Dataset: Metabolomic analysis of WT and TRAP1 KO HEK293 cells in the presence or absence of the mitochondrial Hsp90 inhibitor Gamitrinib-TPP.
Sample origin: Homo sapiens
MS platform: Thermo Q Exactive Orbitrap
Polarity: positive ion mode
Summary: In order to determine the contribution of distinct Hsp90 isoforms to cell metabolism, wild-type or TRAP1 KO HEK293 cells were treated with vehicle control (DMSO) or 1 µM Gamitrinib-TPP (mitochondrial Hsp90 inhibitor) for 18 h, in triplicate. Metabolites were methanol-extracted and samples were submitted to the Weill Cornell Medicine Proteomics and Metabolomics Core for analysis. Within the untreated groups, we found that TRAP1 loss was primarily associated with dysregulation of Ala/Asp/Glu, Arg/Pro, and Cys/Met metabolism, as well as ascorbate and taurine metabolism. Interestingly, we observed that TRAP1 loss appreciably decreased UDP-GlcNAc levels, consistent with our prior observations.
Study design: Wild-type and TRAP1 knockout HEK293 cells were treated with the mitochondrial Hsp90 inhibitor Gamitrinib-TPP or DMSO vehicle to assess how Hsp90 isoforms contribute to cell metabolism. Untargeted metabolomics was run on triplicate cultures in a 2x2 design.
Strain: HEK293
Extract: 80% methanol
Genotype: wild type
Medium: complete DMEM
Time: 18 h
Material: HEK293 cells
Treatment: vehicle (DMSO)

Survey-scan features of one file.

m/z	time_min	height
124.051	20.38	1.2e5
130.098	20.38	9.1e4
135.079	20.38	7.4e4
202.109	20.38	7.0e4
177.087	20.38	6.7e4
142.098	20.38	6.4e4
143.082	20.38	6.2e4
166.109	20.38	6.2e4
125.082	20.38	5.8e4
196.119	20.38	5.8e4
161.092	20.38	4.6e4
111.079	20.38	4.4e4
144.113	20.38	3.7e4
195.135	20.38	3.7e4
165.114	20.38	3.1e4
100.087	20.38	2.9e4
167.129	20.38	2.3e4
122.071	20.38	1.9e4
138.103	20.38	1.6e4
167.093	20.40	4.7e4
146.101	20.40	1.9e4
155.093	20.43	4.4e4
139.098	20.43	4.0e4
119.082	20.43	3.8e4
97.064	20.43	3.5e4
110.071	20.43	2.9e4
109.076	20.45	1.7e4
115.075	20.50	3.9e4
126.103	20.54	2.4e5
87.092	20.54	1.8e5
128.118	20.54	1.7e5
123.079	20.54	9.3e4
100.063	20.54	7.1e4
135.079	20.54	5.5e4
103.058	20.54	3.9e4
99.080	20.54	2.4e4
197.001	20.63	8.6e4
173.985	20.63	2.3e4
223.039	20.70	1.8e4
200.997	20.70	1.7e4
158.118	20.89	2.2e4
188.128	20.89	1.9e4
199.039	20.89	1.7e4
146.980	20.91	7.4e4
216.012	20.91	3.9e4
412.896	20.91	2.4e4
347.966	20.91	1.7e4
329.005	20.93	4.3e4
312.987	20.93	2.3e4
242.950	20.93	2.2e4
130.967	20.93	2.2e4
202.056	20.93	1.9e4
335.945	20.93	1.9e4
144.982	20.95	1.5e5
389.345	20.95	1.5e5
227.061	20.95	1.3e5
308.091	20.95	1.3e5
204.045	20.95	9.6e4
203.061	20.95	7.4e4
223.075	20.95	5.9e4
240.012	20.95	5.2e4
240.961	20.95	3.7e4
300.892	20.95	3.7e4
180.045	20.95	3.6e4
239.139	20.95	3.4e4
214.090	20.95	3.2e4
246.055	20.95	3.0e4
166.086	20.95	3.0e4
462.147	20.95	3.0e4
317.942	20.95	2.9e4
264.011	20.95	2.6e4
241.227	20.95	2.5e4
135.102	20.95	2.5e4
331.944	20.95	2.4e4
164.136	20.95	2.3e4
322.910	20.95	2.3e4
352.921	20.95	2.2e4
174.113	20.95	2.1e4
158.096	20.95	2.0e4
240.995	20.95	2.0e4
392.895	20.95	1.9e4
508.003	20.95	1.9e4
319.939	20.95	1.7e4
434.876	20.95	1.7e4
351.937	20.98	5.0e4
215.016	20.98	4.7e4
167.049	20.98	3.4e4
324.899	20.98	3.4e4
404.865	20.98	3.4e4
227.926	20.98	3.1e4
152.128	20.98	2.6e4
374.904	20.98	2.5e4
456.858	20.98	2.2e4
172.097	20.98	2.1e4
180.904	20.98	2.1e4
194.085	20.98	2.0e4
171.102	20.98	2.0e4
124.938	20.98	1.8e4
176.962	21.02	9.6e4
111.054	21.02	5.2e4
